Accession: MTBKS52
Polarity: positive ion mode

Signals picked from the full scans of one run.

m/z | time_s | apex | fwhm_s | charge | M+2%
438.371 | 1038 | 1.5e1 | 3 | - | -
664.657 | 1039 | 5.4e1 | 7 | - | -
651.641 | 1039 | 4.2e1 | 13 | - | -
339.345 | 1039 | 4.1e1 | 2 | - | -
586.521 | 1039 | 3.5e1 | 6 | - | -
556.580 | 1039 | 2.5e1 | 4 | - | -
543.447 | 1039 | 2.3e1 | 5 | - | -
700.660 | 1039 | 4.3e1 | 3 | - | -
560.518 | 1039 | 3.6e1 | 5 | - | -
569.571 | 1039 | 3.1e1 | 4 | - | -
675.657 | 1039 | 2.9e1 | 3 | - | -
718.721 | 1039 | 2.8e1 | 8 | - | -
691.675 | 1039 | 2.4e1 | 4 | - | -
658.619 | 1040 | 5.8e1 | 14 | - | -
623.617 | 1040 | 5.3e1 | 8 | - | -
182.190 | 1040 | 5.3e1 | 22 | - | -
567.562 | 1040 | 4.8e1 | 9 | - | -
487.358 | 1040 | 4.1e1 | 9 | - | -
635.614 | 1040 | 3.9e1 | 3 | - | -
526.541 | 1040 | 3.8e1 | 3 | - | -
406.325 | 1040 | 3.2e1 | 9 | - | -
716.682 | 1040 | 2.9e1 | 4 | - | -
616.581 | 1040 | 6.5e1 | 10 | - | -
217.104 | 1040 | 3.9e1 | 6 | - | -
542.551 | 1040 | 3.5e1 | 11 | - | -
719.545 | 1040 | 3.1e1 | 6 | - | -
265.968 | 1040 | 2.6e1 | 6 | - | -
129.992 | 1040 | 2.2e1 | 6 | - | -
621.607 | 1041 | 6.0e1 | 10 | - | -
623.635 | 1041 | 4.8e1 | 5 | - | -
565.540 | 1041 | 4.0e1 | 3 | - | -
508.489 | 1041 | 3.9e1 | 4 | - | -
673.622 | 1041 | 2.8e1 | 5 | - | -
494.473 | 1041 | 2.4e1 | 5 | - | -
304.973 | 1041 | 1.6e1 | 3 | - | -
124.088 | 1041 | 1.5e1 | 3 | - | -
538.525 | 1041 | 6.2e1 | 7 | - | -
602.555 | 1041 | 5.6e1 | 5 | - | -
651.654 | 1041 | 4.2e1 | 16 | - | -
528.432 | 1041 | 1.9e1 | 5 | - | -
706.533 | 1041 | 1.4e1 | 3 | - | -
497.485 | 1041 | 1.4e1 | 4 | - | -
615.550 | 1042 | 3.4e1 | 6 | - | -
545.467 | 1042 | 3.4e1 | 7 | - | -
691.499 | 1042 | 3.3e1 | 3 | - | -
653.651 | 1042 | 3.2e1 | 7 | - | -
703.705 | 1042 | 1.6e1 | 3 | - | -
522.501 | 1042 | 4.9e1 | 6 | - | -
551.526 | 1042 | 4.4e1 | 11 | - | -
690.690 | 1042 | 3.4e1 | 3 | - | -
265.963 | 1042 | 2.9e1 | 13 | - | -
630.588 | 1043 | 6.2e1 | 17 | - | -
672.627 | 1043 | 4.7e1 | 5 | - | -
595.593 | 1043 | 4.3e1 | 5 | - | -
587.522 | 1043 | 4.1e1 | 24 | - | -
445.314 | 1043 | 2.9e1 | 5 | - | -
707.509 | 1043 | 2.2e1 | 4 | - | -
495.455 | 1043 | 2.0e1 | 4 | - | -
484.474 | 1043 | 1.9e1 | 4 | - | -
678.682 | 1043 | 5.5e1 | 8 | - | -
512.506 | 1043 | 4.0e1 | 3 | - | -
273.170 | 1043 | 2.9e1 | 5 | - | -
486.497 | 1043 | 1.5e1 | 7 | - | -
664.673 | 1044 | 6.4e1 | 12 | 1 | -
676.671 | 1044 | 5.3e1 | 7 | - | -
591.573 | 1044 | 4.0e1 | 6 | - | -
583.602 | 1044 | 3.5e1 | 4 | - | -
569.583 | 1044 | 3.1e1 | 2 | - | -
500.511 | 1044 | 2.1e1 | 4 | - | -
562.529 | 1044 | 6.5e1 | 11 | - | -
549.511 | 1044 | 4.9e1 | 17 | - | -
514.522 | 1044 | 3.0e1 | 6 | - | -
653.665 | 1044 | 2.4e1 | 3 | - | -
576.543 | 1045 | 6.3e1 | 3 | - | -
624.627 | 1045 | 5.8e1 | 6 | - | -
357.258 | 1045 | 5.6e1 | 3 | - | -
182.192 | 1045 | 5.3e1 | 4 | - | -
654.622 | 1045 | 3.9e1 | 7 | - | -
680.681 | 1045 | 3.7e1 | 5 | - | -
525.507 | 1045 | 3.7e1 | 13 | - | -
747.574 | 1045 | 2.7e1 | 4 | - | -
555.565 | 1045 | 2.3e1 | 8 | - | -
490.418 | 1045 | 1.8e1 | 5 | - | -
717.708 | 1045 | 1.7e1 | 9 | - | -
483.468 | 1045 | 1.4e1 | 5 | - | -
646.627 | 1045 | 6.3e1 | 8 | - | -
628.571 | 1045 | 4.7e1 | 3 | - | -
429.319 | 1045 | 3.2e1 | 4 | - | -
597.603 | 1045 | 3.0e1 | 4 | - | -
673.633 | 1045 | 2.9e1 | 5 | - | -
226.954 | 1045 | 2.4e1 | 7 | - | -
170.094 | 1045 | 1.4e1 | 16 | - | -
664.659 | 1046 | 5.4e1 | 4 | - | -
565.548 | 1046 | 3.5e1 | 4 | - | -
547.493 | 1046 | 3.5e1 | 6 | - | -
668.618 | 1046 | 3.4e1 | 3 | - | -
519.466 | 1046 | 2.6e1 | 5 | - | -
493.443 | 1046 | 2.2e1 | 4 | - | -
527.520 | 1046 | 1.8e1 | 5 | - | -
488.391 | 1046 | 1.7e1 | 6 | - | -
552.552 | 1046 | 6.7e1 | 3 | - | -
510.495 | 1046 | 4.7e1 | 11 | - | -
593.568 | 1046 | 4.6e1 | 8 | - | -
595.580 | 1046 | 4.2e1 | 4 | - | -
603.547 | 1046 | 4.1e1 | 4 | - | -
102.089 | 1046 | 2.1e1 | 11 | - | -
577.400 | 1046 | 1.6e1 | 3 | - | -
729.705 | 1046 | 1.4e1 | 4 | - | -
624.636 | 1047 | 6.4e1 | 4 | - | -
182.187 | 1047 | 4.9e1 | 4 | - | -
521.478 | 1047 | 3.8e1 | 10 | - | -
617.581 | 1047 | 3.5e1 | 9 | - | -
733.556 | 1047 | 3.4e1 | 5 | - | -
545.476 | 1047 | 3.4e1 | 5 | - | -
705.516 | 1047 | 2.1e1 | 5 | - | -
503.430 | 1047 | 1.8e1 | 6 | - | -
491.441 | 1047 | 1.5e1 | 3 | - | -
538.532 | 1047 | 6.8e1 | 8 | - | -
590.556 | 1047 | 5.8e1 | 5 | - | -
619.587 | 1047 | 4.6e1 | 15 | - | -
764.545 | 1047 | 3.8e1 | 2 | - | -
647.631 | 1047 | 3.6e1 | 5 | - | -
708.498 | 1047 | 3.4e1 | 5 | - | -
663.665 | 1047 | 3.2e1 | 4 | - | -
523.498 | 1047 | 3.1e1 | 15 | - | -
473.354 | 1047 | 2.4e1 | 4 | - | -
527.534 | 1047 | 2.1e1 | 9 | - | -
662.648 | 1048 | 6.6e1 | 30 | - | -
610.633 | 1048 | 6.2e1 | 4 | - | -
601.537 | 1048 | 4.3e1 | 10 | - | -
371.274 | 1048 | 3.2e1 | 5 | - | -
643.611 | 1048 | 2.7e1 | 4 | - | -
497.475 | 1048 | 2.0e1 | 4 | - | -
569.461 | 1048 | 1.6e1 | 6 | - | -
503.345 | 1048 | 1.4e1 | 5 | - | -
600.535 | 1048 | 4.1e1 | 6 | - | -
649.645 | 1048 | 3.6e1 | 5 | - | -
698.645 | 1048 | 2.9e1 | 6 | - | -
726.693 | 1048 | 2.7e1 | 6 | - | -
533.357 | 1048 | 2.4e1 | 4 | - | -
391.289 | 1048 | 2.0e1 | 4 | - | -
341.267 | 1048 | 1.8e1 | 9 | - | -
158.967 | 1048 | 1.5e1 | 6 | - | -
182.190 | 1049 | 5.1e1 | 4 | - | -
693.707 | 1049 | 1.9e1 | 4 | - | -
304.971 | 1049 | 1.5e1 | 6 | - | -
582.597 | 1049 | 6.6e1 | 7 | - | -
508.481 | 1049 | 3.6e1 | 11 | - | -
716.698 | 1049 | 2.4e1 | 4 | - | -
602.545 | 1050 | 5.7e1 | 4 | - | -
540.545 | 1050 | 5.6e1 | 11 | - | -
357.261 | 1050 | 5.1e1 | 3 | - | -
591.562 | 1050 | 4.8e1 | 7 | - | -
661.474 | 1050 | 4.5e1 | 4 | - | -
656.593 | 1050 | 3.8e1 | 14 | - | -
102.094 | 1050 | 2.8e1 | 3 | - | -
484.482 | 1050 | 2.5e1 | 9 | - | -
681.686 | 1050 | 1.9e1 | 3 | - | -
495.459 | 1050 | 1.7e1 | 3 | - | -
646.618 | 1050 | 6.8e1 | 5 | - | -
568.572 | 1050 | 6.0e1 | 4 | - | -
642.591 | 1050 | 4.5e1 | 5 | 1 | -
217.104 | 1050 | 4.3e1 | 4 | - | -
763.524 | 1050 | 3.9e1 | 6 | - | -
586.524 | 1050 | 3.4e1 | 6 | - | -
704.703 | 1050 | 3.3e1 | 9 | - | -
445.319 | 1050 | 3.1e1 | 8 | - | -
700.677 | 1050 | 2.9e1 | 3 | - | -
339.350 | 1050 | 2.4e1 | 9 | - | -
619.424 | 1050 | 2.0e1 | 3 | - | -
607.587 | 1051 | 4.9e1 | 5 | - | -
605.579 | 1051 | 4.2e1 | 7 | - | -
764.529 | 1051 | 3.9e1 | 3 | - | -
663.656 | 1051 | 3.9e1 | 4 | - | -
635.622 | 1051 | 3.9e1 | 6 | - | -
682.647 | 1051 | 3.3e1 | 5 | - | -
429.318 | 1051 | 3.0e1 | 3 | - | -
543.467 | 1051 | 2.6e1 | 5 | - | -
691.687 | 1051 | 2.3e1 | 4 | - | -
644.605 | 1051 | 5.3e1 | 6 | - | -
597.623 | 1051 | 2.8e1 | 5 | - | -
687.641 | 1051 | 2.7e1 | 3 | - | -
355.280 | 1051 | 2.4e1 | 5 | - | -
732.734 | 1051 | 1.9e1 | 6 | - | -
536.516 | 1052 | 6.4e1 | 11 | - | -
522.493 | 1052 | 6.1e1 | 14 | - | -
513.409 | 1052 | 3.8e1 | 3 | - | -
694.709 | 1052 | 3.0e1 | 4 | - | -
629.572 | 1052 | 2.6e1 | 6 | - | -
821.561 | 1052 | 1.5e1 | 7 | - | -
548.506 | 1052 | 5.5e1 | 11 | - | -
672.635 | 1052 | 4.7e1 | 7 | - | -
535.495 | 1052 | 3.9e1 | 12 | - | -
573.507 | 1052 | 2.8e1 | 5 | - | -
515.411 | 1052 | 1.8e1 | 5 | - | -
638.650 | 1053 | 5.8e1 | 5 | - | -
538.524 | 1053 | 5.1e1 | 3 | - | -
670.613 | 1053 | 4.6e1 | 5 | - | -
623.627 | 1053 | 4.6e1 | 16 | - | -
443.327 | 1053 | 4.1e1 | 10 | - | -
546.503 | 1053 | 3.6e1 | 10 | - | -
625.650 | 1053 | 2.6e1 | 6 | - | -
327.252 | 1053 | 1.7e1 | 10 | - | -
554.566 | 1053 | 6.7e1 | 6 | - | -
565.533 | 1053 | 5.5e1 | 10 | - | -
628.574 | 1053 | 3.9e1 | 17 | - | -
764.545 | 1053 | 3.6e1 | 4 | - | -
520.484 | 1053 | 3.6e1 | 17 | - | -
484.367 | 1053 | 1.4e1 | 4 | - | -
616.572 | 1054 | 5.6e1 | 10 | - | -
102.128 | 1054 | 4.9e1 | 7 | - | -
692.691 | 1054 | 4.3e1 | 3 | - | -
637.642 | 1054 | 3.7e1 | 6 | - | -
545.470 | 1054 | 3.0e1 | 5 | - | -
568.579 | 1054 | 6.0e1 | 6 | 1 | -
647.608 | 1054 | 3.3e1 | 3 | - | -
415.298 | 1054 | 2.4e1 | 9 | - | -
679.695 | 1054 | 2.3e1 | 8 | - | -
494.465 | 1054 | 2.2e1 | 8 | - | -
357.266 | 1055 | 5.9e1 | 5 | - | -
666.667 | 1055 | 5.1e1 | 4 | - | -
217.104 | 1055 | 3.6e1 | 7 | - | -
664.444 | 1055 | 1.4e1 | 5 | - | -
660.638 | 1055 | 6.1e1 | 4 | - | -
605.571 | 1055 | 4.5e1 | 3 | - | -
145.982 | 1055 | 3.6e1 | 5 | - | -
478.433 | 1055 | 1.5e1 | 6 | - | -
662.656 | 1056 | 6.1e1 | 16 | - | -
646.627 | 1056 | 5.5e1 | 6 | - | -
658.629 | 1056 | 4.6e1 | 6 | - | -
362.933 | 1056 | 3.3e1 | 4 | - | -
685.423 | 1056 | 2.9e1 | 4 | - | -
781.171 | 1056 | 2.1e1 | 4 | - | -
595.603 | 1057 | 3.5e1 | 4 | - | -
273.167 | 1057 | 2.3e1 | 6 | - | -
635.442 | 1057 | 2.2e1 | 3 | - | -
401.940 | 1057 | 1.9e1 | 3 | - | -
660.628 | 1057 | 6.6e1 | 5 | - | -
430.915 | 1057 | 5.2e1 | 5 | - | -
526.535 | 1057 | 4.5e1 | 7 | - | -
524.515 | 1057 | 4.4e1 | 7 | - | -
467.430 | 1057 | 1.6e1 | 4 | - | -
561.507 | 1058 | 3.6e1 | 4 | - | -
572.506 | 1058 | 3.5e1 | 6 | - | -
385.293 | 1058 | 3.4e1 | 9 | - | -
473.357 | 1058 | 2.4e1 | 5 | - | -
566.882 | 1058 | 2.3e1 | 3 | - | -
708.527 | 1058 | 2.0e1 | 2 | - | -
158.967 | 1058 | 6.5e1 | 3 | - | -
637.634 | 1058 | 4.9e1 | 4 | - | -
357.261 | 1058 | 4.3e1 | 11 | - | -
304.979 | 1058 | 2.7e1 | 3 | - | -
480.449 | 1058 | 2.5e1 | 4 | - | -
102.090 | 1058 | 2.0e1 | 7 | - | -
631.573 | 1059 | 4.5e1 | 5 | - | -
591.563 | 1059 | 4.1e1 | 5 | - | -
129.986 | 1059 | 3.0e1 | 6 | - | -
469.923 | 1059 | 3.0e1 | 5 | - | -
686.649 | 1059 | 4.4e1 | 15 | - | -
640.583 | 1059 | 3.4e1 | 5 | - | -
584.606 | 1059 | 3.2e1 | 11 | - | -
326.884 | 1059 | 1.7e1 | 6 | - | -
543.450 | 1059 | 1.5e1 | 5 | - | -
466.438 | 1059 | 1.5e1 | 4 | - | -
649.647 | 1060 | 4.6e1 | 7 | - | -
525.512 | 1060 | 2.7e1 | 6 | - | -
673.629 | 1060 | 2.7e1 | 3 | - | -
627.541 | 1060 | 2.0e1 | 4 | - | -
524.509 | 1061 | 4.5e1 | 5 | - | -
577.542 | 1061 | 4.4e1 | 6 | - | -
521.475 | 1061 | 4.0e1 | 13 | - | -
571.488 | 1061 | 3.6e1 | 7 | - | -
510.493 | 1061 | 3.6e1 | 9 | - | -
631.590 | 1061 | 3.5e1 | 9 | - | -
639.653 | 1061 | 3.5e1 | 8 | - | -
574.522 | 1061 | 4.8e1 | 6 | - | -
565.545 | 1061 | 4.5e1 | 4 | - | -
511.490 | 1061 | 2.6e1 | 10 | - | -
719.549 | 1061 | 2.4e1 | 7 | - | -
473.354 | 1061 | 1.9e1 | 4 | - | -
735.516 | 1061 | 1.7e1 | 4 | - | -
554.436 | 1061 | 1.4e1 | 4 | - | -
574.531 | 1062 | 5.5e1 | 9 | - | -
601.542 | 1062 | 4.4e1 | 3 | - | -
672.638 | 1062 | 3.7e1 | 5 | - | -
492.451 | 1062 | 2.5e1 | 9 | - | -
304.973 | 1062 | 2.0e1 | 3 | - | -
694.490 | 1062 | 1.8e1 | 4 | - | -
341.272 | 1062 | 1.7e1 | 5 | - | -
136.020 | 1062 | 1.5e1 | 4 | - | -
630.583 | 1062 | 6.3e1 | 8 | - | -
674.647 | 1062 | 5.1e1 | 7 | - | -
716.707 | 1062 | 4.4e1 | 3 | - | -
504.448 | 1062 | 3.0e1 | 10 | - | -
556.559 | 1062 | 2.1e1 | 5 | - | -
621.407 | 1062 | 1.9e1 | 4 | - | -
704.698 | 1063 | 4.3e1 | 3 | - | -
692.705 | 1063 | 4.2e1 | 4 | - | -
611.631 | 1063 | 3.7e1 | 6 | - | -
700.668 | 1063 | 3.2e1 | 5 | - | -
585.509 | 1063 | 3.2e1 | 7 | - | -
429.322 | 1063 | 2.9e1 | 10 | - | -
517.440 | 1063 | 2.8e1 | 8 | - | -
763.517 | 1063 | 2.3e1 | 6 | - | -
415.299 | 1063 | 2.1e1 | 7 | - | -
588.547 | 1063 | 6.4e1 | 9 | - | -
539.523 | 1063 | 3.9e1 | 6 | - | -
603.549 | 1063 | 3.6e1 | 8 | - | -
663.649 | 1063 | 3.6e1 | 7 | - | -
677.684 | 1063 | 3.4e1 | 3 | - | -
712.667 | 1063 | 3.1e1 | 8 | - | -
679.690 | 1063 | 2.7e1 | 4 | - | -
479.430 | 1063 | 2.2e1 | 5 | - | -
484.384 | 1063 | 2.1e1 | 7 | - | -
575.408 | 1063 | 2.0e1 | 4 | - | -
338.344 | 1064 | 6.7e1 | 10 | - | -
538.532 | 1064 | 6.5e1 | 11 | - | -
265.967 | 1064 | 5.8e1 | 4 | - | -
602.555 | 1064 | 5.5e1 | 14 | - | -
560.515 | 1064 | 5.1e1 | 10 | - | -
401.282 | 1064 | 4.3e1 | 4 | - | -
591.558 | 1064 | 4.1e1 | 4 | - | -
510.502 | 1064 | 4.0e1 | 7 | - | -
656.606 | 1064 | 3.6e1 | 11 | - | -
129.989 | 1064 | 3.3e1 | 6 | - | -
509.481 | 1064 | 3.2e1 | 9 | - | -
679.480 | 1064 | 1.8e1 | 5 | - | -
464.411 | 1064 | 1.8e1 | 5 | - | -
102.130 | 1064 | 1.4e1 | 5 | - | -
638.652 | 1064 | 6.2e1 | 3 | - | -
676.668 | 1064 | 5.7e1 | 13 | - | -
540.550 | 1064 | 5.7e1 | 8 | 1 | -
531.455 | 1064 | 3.3e1 | 5 | - | -
519.458 | 1064 | 2.9e1 | 6 | - | -
528.415 | 1064 | 2.4e1 | 3 | - | -
528.537 | 1064 | 2.2e1 | 5 | - | -
764.519 | 1064 | 2.0e1 | 5 | - | -
534.499 | 1065 | 4.8e1 | 6 | - | -
547.488 | 1065 | 3.8e1 | 11 | - | -
587.524 | 1065 | 3.4e1 | 5 | - | -
702.677 | 1065 | 3.2e1 | 4 | - | -
406.334 | 1065 | 3.1e1 | 4 | - | -
558.495 | 1065 | 2.9e1 | 8 | - | -
706.719 | 1065 | 2.8e1 | 5 | - | -
643.591 | 1065 | 2.7e1 | 4 | - | -
653.684 | 1065 | 2.2e1 | 4 | - | -
528.552 | 1065 | 2.1e1 | 8 | - | -
536.508 | 1065 | 5.7e1 | 15 | - | -
548.512 | 1065 | 5.5e1 | 10 | - | -
600.543 | 1065 | 4.7e1 | 4 | - | -
663.665 | 1065 | 4.3e1 | 5 | - | -
522.498 | 1065 | 4.0e1 | 3 | - | -
567.570 | 1065 | 3.5e1 | 4 | - | -
512.520 | 1065 | 3.5e1 | 4 | - | -
514.519 | 1065 | 2.3e1 | 5 | - | -
492.443 | 1065 | 2.2e1 | 4 | - | -
662.646 | 1066 | 6.6e1 | 4 | - | -
538.523 | 1066 | 6.6e1 | 6 | - | -
658.621 | 1066 | 5.1e1 | 8 | - | -
614.563 | 1066 | 3.6e1 | 4 | - | -
666.685 | 1066 | 3.2e1 | 5 | - | -
717.716 | 1066 | 1.6e1 | 7 | - | -
533.476 | 1066 | 3.4e1 | 9 | - | -
705.543 | 1066 | 2.4e1 | 3 | - | -
512.405 | 1066 | 1.8e1 | 7 | - | -
630.591 | 1067 | 4.9e1 | 3 | - | -
559.490 | 1067 | 3.8e1 | 6 | - | -
478.426 | 1067 | 1.7e1 | 3 | - | -
672.628 | 1068 | 5.1e1 | 3 | 1 | -
341.261 | 1068 | 1.5e1 | 4 | - | -
446.793 | 1069 | 4.8e1 | 4 | - | -
400.809 | 1069 | 3.0e1 | 4 | - | -
156.989 | 1070 | 5.3e1 | 3 | - | -
271.884 | 1070 | 6.3e1 | 4 | - | -
156.965 | 1070 | 4.9e1 | 4 | - | -
360.810 | 1070 | 3.0e1 | 3 | - | -
169.977 | 1071 | 6.3e1 | 11 | - | -
300.899 | 1071 | 6.3e1 | 4 | - | -
508.716 | 1071 | 2.0e1 | 4 | - | -
180.982 | 1071 | 1.8e1 | 5 | - | -
148.961 | 1072 | 1.6e1 | 4 | - | -
163.991 | 1072 | 2.4e1 | 5 | - | -
341.812 | 1073 | 5.3e1 | 5 | - | -
259.892 | 1073 | 4.9e1 | 6 | - | -
353.832 | 1073 | 4.5e1 | 5 | - | -
217.864 | 1073 | 2.5e1 | 4 | - | -
427.732 | 1073 | 1.7e1 | 3 | - | -
170.980 | 1073 | 1.3e1 | 5 | - | -
133.929 | 1074 | 5.5e1 | 3 | - | -
153.985 | 1074 | 2.7e1 | 6 | - | -
444.728 | 1074 | 1.4e1 | 3 | - | -
358.813 | 1074 | 3.9e1 | 3 | - | -
187.963 | 1074 | 1.4e1 | 5 | - | -
582.665 | 1074 | 1.3e1 | 4 | - | -
294.858 | 1075 | 2.6e1 | 6 | - | -
275.885 | 1075 | 6.2e1 | 3 | - | -
270.893 | 1075 | 4.9e1 | 6 | - | -
126.966 | 1075 | 3.3e1 | 4 | - | -
434.716 | 1075 | 2.2e1 | 4 | - | -
291.861 | 1075 | 1.9e1 | 3 | - | -
